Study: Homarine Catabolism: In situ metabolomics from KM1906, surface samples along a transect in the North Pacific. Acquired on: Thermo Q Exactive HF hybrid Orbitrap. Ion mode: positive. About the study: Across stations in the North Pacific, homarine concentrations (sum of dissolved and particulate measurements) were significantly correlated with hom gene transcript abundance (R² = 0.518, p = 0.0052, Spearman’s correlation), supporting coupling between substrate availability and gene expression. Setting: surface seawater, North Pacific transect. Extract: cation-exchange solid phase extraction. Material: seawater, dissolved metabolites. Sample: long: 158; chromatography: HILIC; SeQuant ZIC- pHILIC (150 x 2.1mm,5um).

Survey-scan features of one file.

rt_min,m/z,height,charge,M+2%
6.39,123.056,2.7e4,-,-
6.39,160.097,2.0e4,-,-
6.41,148.112,2.8e4,-,-
6.41,288.113,1.7e4,-,-
6.41,316.285,1.7e4,-,-
6.42,97.051,1.6e4,-,-
6.44,189.066,2.3e4,-,-
6.45,425.267,1.6e4,-,-
6.45,344.300,1.5e4,-,-
6.49,126.055,4.8e4,-,-
6.50,148.097,2.1e4,-,-
6.50,222.149,2.0e4,-,-
6.50,318.301,1.5e4,-,-
6.50,170.154,1.5e4,-,-
6.50,382.877,1.4e4,-,-
6.52,256.166,2.9e4,-,-
6.52,264.160,2.1e4,-,-
6.52,107.086,1.6e4,-,-
6.52,78.956,1.5e4,-,-
6.52,169.122,1.4e4,-,-
6.53,211.108,7.5e4,-,-
6.53,188.032,4.2e4,-,-
6.53,208.935,2.2e4,-,-
6.53,158.097,1.5e4,-,-
6.53,88.022,1.5e4,-,-
6.55,190.050,6.0e4,-,-
6.55,356.881,1.8e4,-,-
6.55,350.327,1.6e4,-,-
6.55,278.203,1.5e4,-,-
6.55,241.004,1.5e4,-,-
6.56,141.114,9.2e4,-,-
6.56,209.013,2.2e4,-,-
6.58,228.123,1.5e4,-,-
6.61,148.039,4.7e4,-,-
6.61,216.095,3.6e4,-,-
6.61,234.918,1.9e4,-,-
6.61,140.082,1.9e4,-,-
6.63,141.114,8.5e4,-,-
6.63,144.066,2.0e4,-,-
6.63,105.034,1.8e4,-,-
6.63,227.201,1.7e4,-,-
6.63,210.014,1.7e4,-,-
6.64,137.046,6.4e4,-,-
6.64,186.186,2.1e4,-,-
6.64,160.133,1.5e4,-,-
6.66,133.106,2.0e4,-,-
6.66,482.406,1.8e4,-,-
6.66,302.306,1.7e4,-,-
6.66,230.175,1.6e4,-,-
6.66,153.091,1.5e4,-,-
6.66,319.055,1.5e4,-,-
6.67,165.033,2.2e4,-,-
6.67,68.050,2.2e4,-,-
6.67,234.134,1.6e4,-,-
6.67,181.061,1.5e4,-,-
6.67,136.062,1.5e4,-,-
6.69,200.968,1.8e4,-,-
6.69,180.102,1.5e4,-,-
6.71,178.986,3.4e4,-,-
6.71,132.066,2.0e4,-,-
6.71,146.081,2.0e4,-,-
6.71,168.066,1.7e4,-,-
6.71,306.181,1.6e4,-,-
6.72,166.050,8.2e4,-,-
6.72,151.110,2.6e4,-,-
6.72,217.061,2.2e4,-,-
6.72,97.065,1.9e4,-,-
6.72,300.885,1.6e4,-,-
6.74,142.086,2.5e4,-,-
6.74,221.086,2.2e4,-,-
6.74,129.103,2.0e4,-,-
6.74,95.019,1.9e4,-,-
6.74,165.139,1.5e4,-,-
6.75,144.102,3.2e4,-,-
6.75,226.211,1.9e4,-,-
6.75,416.374,1.5e4,-,-
6.77,399.892,1.9e4,-,-
6.77,126.092,1.7e4,-,-
6.77,523.920,1.5e4,-,-
6.79,133.097,2.5e4,-,-
6.79,339.088,1.5e4,-,-
6.80,114.055,2.1e4,-,-
6.80,213.114,1.6e4,-,-
6.80,220.170,1.5e4,-,-
6.80,268.155,1.5e4,-,-
6.82,98.091,1.6e4,-,-
6.83,493.328,1.8e4,-,-
6.85,243.055,2.2e4,-,-
6.85,601.898,1.5e4,-,-
6.85,170.154,1.5e4,-,-
6.85,100.040,1.5e4,-,-
6.88,154.050,5.2e4,-,-
6.88,492.049,3.5e4,-,-
6.88,140.144,2.9e4,-,-
6.88,173.129,1.6e4,-,-
6.89,211.083,3.8e4,-,-
6.89,121.040,2.1e4,-,-
6.89,153.091,1.6e4,-,-
6.91,269.057,8.9e4,-,-
6.91,98.091,2.2e4,-,-
6.91,212.165,1.8e4,-,-
6.91,180.066,1.6e4,-,-
6.91,228.123,1.5e4,-,-
6.93,230.248,8.5e4,-,-
6.93,161.096,7.8e4,-,-
6.93,220.133,7.7e4,-,-
6.93,353.936,7.0e4,-,-
6.93,234.186,5.7e4,-,-
6.93,140.034,4.7e4,-,-
6.93,475.298,3.2e4,-,-
6.93,438.380,3.0e4,-,-
6.93,243.207,2.9e4,-,-
6.93,202.217,2.5e4,-,-
6.93,246.243,2.4e4,-,-
6.93,425.267,2.4e4,-,-
6.93,334.311,2.3e4,-,-
6.93,447.347,2.1e4,-,-
6.93,302.306,2.0e4,-,-
6.93,428.276,1.9e4,-,-
6.93,105.070,1.9e4,-,-
6.93,316.285,1.9e4,-,-
6.93,330.264,1.9e4,-,-
6.93,394.353,1.8e4,-,-
6.93,184.108,1.7e4,-,-
6.93,166.086,1.7e4,-,-
6.93,366.373,1.6e4,-,-
6.93,174.096,1.6e4,-,-
6.93,241.004,1.5e4,-,-
6.93,259.170,1.5e4,-,-
6.93,356.280,1.5e4,-,-
6.93,140.082,1.5e4,-,-
6.94,167.005,2.1e4,-,-
6.96,126.092,1.9e4,-,-
6.97,127.073,9.1e4,-,-
6.97,118.052,8.0e4,-,-
6.97,468.973,4.9e4,-,-
6.99,195.088,3.1e4,-,-
6.99,140.054,2.1e4,-,-
6.99,275.176,1.8e4,-,-
6.99,142.004,1.7e4,-,-
6.99,158.097,1.5e4,-,-
7.01,446.991,3.0e4,-,-
7.01,261.955,2.2e4,-,-
7.01,288.113,2.0e4,-,-
7.01,153.077,1.5e4,-,-
7.02,116.052,8.3e4,-,-
7.02,285.974,5.4e4,-,-
7.02,172.097,4.4e4,-,-
7.02,457.069,3.9e4,-,-
7.02,162.113,3.1e4,-,-
7.02,152.071,2.2e4,-,-
7.02,103.051,2.1e4,-,-
7.02,168.158,2.1e4,-,-
7.02,141.984,2.1e4,-,-
7.02,354.994,1.8e4,-,-
7.02,165.139,1.6e4,-,-
7.02,126.053,1.5e4,-,-
7.02,189.149,1.5e4,-,-
7.04,200.968,1.7e4,-,-
7.04,196.081,1.4e4,-,-
7.05,118.052,8.8e4,-,-
7.05,143.118,1.7e4,-,-
7.05,292.132,1.5e4,-,-
7.07,351.945,2.6e4,-,-
7.07,194.998,1.7e4,-,-
7.07,153.102,1.6e4,-,-
7.08,155.090,5.7e4,-,-
7.08,199.127,4.4e4,-,-
7.08,288.011,2.5e4,-,-
7.08,214.984,2.1e4,-,-
7.08,262.144,1.9e4,-,-
7.08,251.985,1.5e4,-,-
7.10,216.095,3.4e4,-,-
7.10,188.128,2.2e4,-,-
7.10,170.118,2.2e4,-,-
7.10,278.212,1.8e4,-,-
7.10,71.050,1.7e4,-,-
7.10,226.107,1.6e4,-,-
7.10,124.112,1.6e4,-,-
7.11,119.053,8.1e4,-,-
7.11,123.117,1.7e4,-,-
7.13,233.090,8.8e4,-,-
7.13,120.056,5.2e4,-,-
7.13,69.045,4.6e4,-,-
7.13,314.147,2.3e4,-,-
7.13,330.959,2.3e4,-,-
7.13,99.025,2.3e4,-,-
7.13,120.081,2.2e4,-,-
7.13,105.070,2.2e4,-,-
7.13,251.223,2.0e4,-,-
7.14,112.051,7.6e4,-,-
7.14,96.056,4.8e4,-,-
7.14,123.056,3.9e4,-,-
7.14,85.052,3.4e4,-,-
7.14,86.097,3.1e4,-,-
7.14,97.051,2.1e4,-,-
7.14,116.045,2.0e4,-,-
7.14,126.092,1.7e4,-,-
7.14,158.096,1.6e4,-,-
7.14,73.040,1.6e4,-,-
7.16,316.188,2.4e4,-,-
7.16,180.102,2.0e4,-,-
7.16,169.122,2.0e4,-,-
7.17,130.123,2.0e4,-,-
7.17,199.054,1.8e4,-,-
7.17,202.108,1.6e4,-,-
7.17,297.041,1.6e4,-,-
7.19,189.066,3.6e4,-,-
7.19,75.094,2.9e4,-,-
7.19,117.103,2.6e4,-,-
7.19,198.185,2.5e4,-,-
7.19,208.181,2.4e4,-,-
7.19,178.050,2.4e4,-,-
7.19,198.149,2.3e4,-,-
7.19,141.984,1.7e4,-,-
7.20,159.031,2.6e4,-,-
7.20,230.085,2.5e4,-,-
7.20,115.076,1.8e4,-,-
7.22,193.095,3.2e4,-,-
7.22,84.081,2.6e4,-,-
7.22,106.066,2.5e4,-,-
7.22,391.961,2.4e4,-,-
7.22,125.082,2.3e4,-,-
7.22,70.041,1.9e4,-,-
7.23,84.058,3.3e4,-,-
7.23,199.169,2.7e4,-,-
7.23,147.081,2.7e4,-,-
7.23,382.130,2.1e4,-,-
7.23,388.212,1.7e4,-,-
7.25,180.381,4.3e4,-,-
7.25,181.646,3.9e4,-,-
7.25,157.097,2.7e4,-,-
7.25,240.919,2.1e4,-,-
7.25,105.034,1.6e4,-,-
7.26,140.046,5.9e4,-,-
7.26,108.081,2.6e4,-,-
7.26,251.223,2.5e4,-,-
7.26,170.118,2.2e4,-,-
7.28,228.232,4.8e4,-,-
7.28,154.086,3.5e4,-,-
7.28,256.059,2.9e4,-,-
7.28,225.135,2.3e4,-,-
7.30,227.274,4.3e4,-,-
7.30,163.001,3.2e4,-,-
7.30,202.181,2.7e4,-,-
7.30,84.056,2.6e4,-,-
7.30,188.027,1.7e4,-,-
7.31,140.046,8.7e4,-,-
7.31,424.264,5.7e4,-,-
7.31,115.948,5.0e4,-,-
7.31,708.512,4.3e4,-,-
7.31,112.087,3.4e4,-,-
7.31,108.927,2.6e4,-,-
7.31,145.097,2.1e4,-,-
7.33,100.937,8.0e4,-,-
7.33,136.022,3.9e4,-,-
7.33,98.091,2.8e4,-,-
7.33,239.065,2.4e4,-,-
7.33,157.170,2.4e4,-,-
7.33,128.144,2.1e4,-,-
7.33,155.118,1.8e4,-,-
7.34,142.080,3.7e4,-,-
7.36,136.994,4.6e4,-,-
7.36,355.369,3.9e4,-,-
7.36,174.055,3.5e4,-,-
7.36,127.087,3.1e4,-,-
7.36,536.166,3.0e4,-,-
7.36,243.055,2.2e4,-,-
7.37,165.988,7.8e4,-,-
7.37,399.109,3.6e4,-,-
7.37,117.139,3.5e4,-,-
7.37,150.965,3.3e4,-,-
7.37,256.166,3.3e4,-,-
7.37,186.197,2.9e4,-,-
7.37,148.112,2.7e4,-,-
7.37,186.185,2.7e4,-,-
7.37,104.969,2.5e4,-,-
7.37,332.186,2.4e4,-,-
7.37,360.181,2.3e4,-,-
7.37,411.056,2.2e4,-,-
7.39,90.917,3.5e4,-,-
7.39,106.948,2.6e4,-,-
7.39,136.097,2.0e4,-,-
7.40,260.151,4.9e4,-,-
7.40,148.097,3.3e4,-,-
7.40,248.164,2.5e4,-,-
7.40,71.069,2.3e4,-,-
7.40,180.045,2.3e4,-,-
7.40,342.107,2.2e4,-,-
7.40,213.094,2.2e4,-,-
7.40,218.212,2.1e4,-,-
7.42,172.116,8.8e4,-,-
7.42,329.280,4.8e4,-,-
7.42,126.105,4.0e4,-,-
7.42,198.185,3.3e4,-,-
7.42,445.165,3.0e4,-,-
7.42,185.104,2.5e4,-,-
7.43,105.045,4.2e4,-,-
7.43,107.071,2.9e4,-,-
7.45,261.121,7.2e4,-,-
7.45,169.072,5.1e4,-,-
7.45,175.072,3.6e4,-,-
7.45,251.223,2.4e4,-,-
7.45,225.135,2.1e4,-,-
7.46,88.113,6.8e4,-,-
7.46,259.997,3.6e4,-,-
7.46,77.039,2.8e4,-,-
7.46,118.420,2.6e4,-,-
7.48,60.058,3.3e4,-,-
7.48,148.039,2.8e4,-,-
7.48,87.094,2.7e4,-,-
7.48,357.099,2.0e4,-,-
7.49,103.087,4.6e4,-,-
7.49,213.160,2.8e4,-,-
7.49,178.123,2.7e4,-,-
7.49,162.985,2.6e4,-,-
7.49,117.754,2.3e4,-,-
7.49,109.076,2.2e4,-,-
7.49,128.107,1.9e4,-,-
7.51,156.991,5.3e4,-,-
7.51,141.066,4.8e4,-,-
7.51,186.197,2.7e4,-,-
7.51,80.949,2.4e4,-,-
7.51,384.359,2.2e4,-,-
7.51,122.035,2.2e4,-,-
7.51,142.004,2.1e4,-,-
7.51,123.998,2.0e4,-,-
7.52,123.103,7.9e4,-,-
7.52,119.084,7.8e4,-,-
7.52,133.099,5.9e4,-,-
7.52,158.081,2.6e4,-,-
7.52,126.066,2.5e4,-,-
7.52,167.107,2.5e4,-,-
7.52,165.139,1.8e4,-,-
7.52,343.154,1.8e4,-,-
7.54,176.139,5.1e4,-,-
7.54,206.140,4.1e4,-,-
7.54,234.134,2.7e4,-,-
7.54,73.085,2.5e4,-,-
7.54,520.356,2.2e4,-,-
7.54,145.097,1.9e4,-,-
7.54,680.481,1.9e4,-,-
7.55,318.028,2.7e4,-,-
7.55,95.019,2.1e4,-,-
7.57,156.150,3.4e4,-,-
7.57,288.290,2.7e4,-,-
7.57,151.050,1.5e4,-,-
7.58,143.154,7.7e4,-,-
7.58,219.049,6.3e4,-,-
7.58,313.996,5.1e4,-,-
7.58,164.092,2.1e4,-,-
7.58,226.211,1.6e4,-,-
7.60,127.087,2.9e4,-,-
7.60,198.149,2.2e4,-,-
7.60,279.903,1.5e4,-,-
7.61,212.033,5.2e4,-,-
7.61,84.057,2.9e4,-,-
7.61,188.128,2.1e4,-,-
7.61,164.981,1.8e4,-,-
7.61,244.264,1.5e4,-,-
7.63,242.125,9.0e4,-,-
7.63,286.117,2.2e4,-,-
7.63,98.061,2.1e4,-,-
7.63,155.118,2.1e4,-,-
7.63,68.050,2.0e4,-,-
7.63,196.081,1.6e4,-,-
7.64,204.123,2.9e4,-,-
7.64,106.053,2.4e4,-,-
7.64,158.137,1.9e4,-,-
7.64,251.985,1.8e4,-,-
7.64,324.217,1.7e4,-,-
7.64,289.177,1.6e4,-,-
7.66,425.267,1.8e4,-,-
7.68,218.970,2.2e4,-,-
7.68,105.034,1.9e4,-,-
7.68,284.295,1.8e4,-,-
7.68,209.013,1.7e4,-,-
7.69,195.088,3.2e4,-,-
7.69,140.143,2.2e4,-,-
7.69,154.086,1.8e4,-,-
7.71,128.071,9.0e4,-,-
7.71,314.147,2.0e4,-,-
7.71,225.135,1.8e4,-,-
7.71,99.092,1.8e4,-,-
7.72,166.108,2.3e4,-,-
7.72,174.113,2.2e4,-,-
7.72,342.107,2.2e4,-,-
7.72,262.238,1.5e4,-,-
7.74,162.076,1.6e4,-,-
7.75,145.170,1.7e4,-,-
7.75,113.060,1.6e4,-,-
7.77,167.045,1.8e4,-,-
7.77,182.081,1.5e4,-,-
7.78,100.051,3.8e4,-,-
7.78,85.051,1.9e4,-,-
7.78,89.060,1.6e4,-,-
7.80,107.061,2.3e4,-,-
7.80,129.102,1.7e4,-,-
7.82,332.186,2.0e4,-,-
7.82,318.301,1.8e4,-,-
